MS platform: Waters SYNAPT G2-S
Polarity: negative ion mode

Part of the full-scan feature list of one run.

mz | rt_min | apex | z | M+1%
856.505 | 7.62 | 8.3e2 | - | -
588.255 | 7.62 | 6.0e2 | - | -
741.197 | 7.62 | 5.9e2 | - | -
748.218 | 7.62 | 5.7e2 | - | -
311.622 | 7.64 | 3.0e3 | 2 | 30
833.515 | 7.64 | 1.8e3 | - | -
759.500 | 7.64 | 1.7e3 | 1 | 56
967.501 | 7.64 | 1.3e3 | 1 | 48
1042.510 | 7.64 | 1.1e3 | - | -
673.211 | 7.64 | 1.1e3 | - | -
505.315 | 7.64 | 1.1e3 | 1 | 39
546.247 | 7.64 | 1.1e3 | - | -
565.255 | 7.64 | 8.9e2 | - | -
1109.493 | 7.64 | 7.5e2 | - | -
566.271 | 7.64 | 7.0e2 | - | -
920.588 | 7.64 | 5.4e2 | - | -
521.260 | 7.64 | 5.4e2 | - | -
853.521 | 7.66 | 3.9e3 | 1 | 49
464.301 | 7.66 | 3.8e3 | 1 | 33
917.572 | 7.66 | 2.8e3 | 1 | 70
899.515 | 7.66 | 2.7e3 | 1 | 52
505.350 | 7.66 | 2.2e3 | - | -
895.505 | 7.66 | 2.0e3 | 1 | 75
443.255 | 7.66 | 1.8e3 | - | -
562.241 | 7.66 | 1.5e3 | 1 | 31
908.555 | 7.66 | 1.3e3 | - | -
939.484 | 7.66 | 1.1e3 | - | -
511.272 | 7.66 | 1.0e3 | - | -
327.217 | 7.66 | 9.3e2 | - | -
408.311 | 7.66 | 8.9e2 | - | -
525.247 | 7.66 | 8.5e2 | - | -
408.120 | 7.66 | 8.3e2 | - | -
590.272 | 7.66 | 7.7e2 | - | -
408.176 | 7.66 | 7.4e2 | - | -
407.997 | 7.66 | 7.1e2 | - | -
381.169 | 7.66 | 7.0e2 | - | -
548.260 | 7.66 | 6.2e2 | - | -
524.359 | 7.66 | 5.6e2 | - | -
753.380 | 7.66 | 4.8e2 | - | -
349.201 | 7.67 | 3.9e3 | - | -
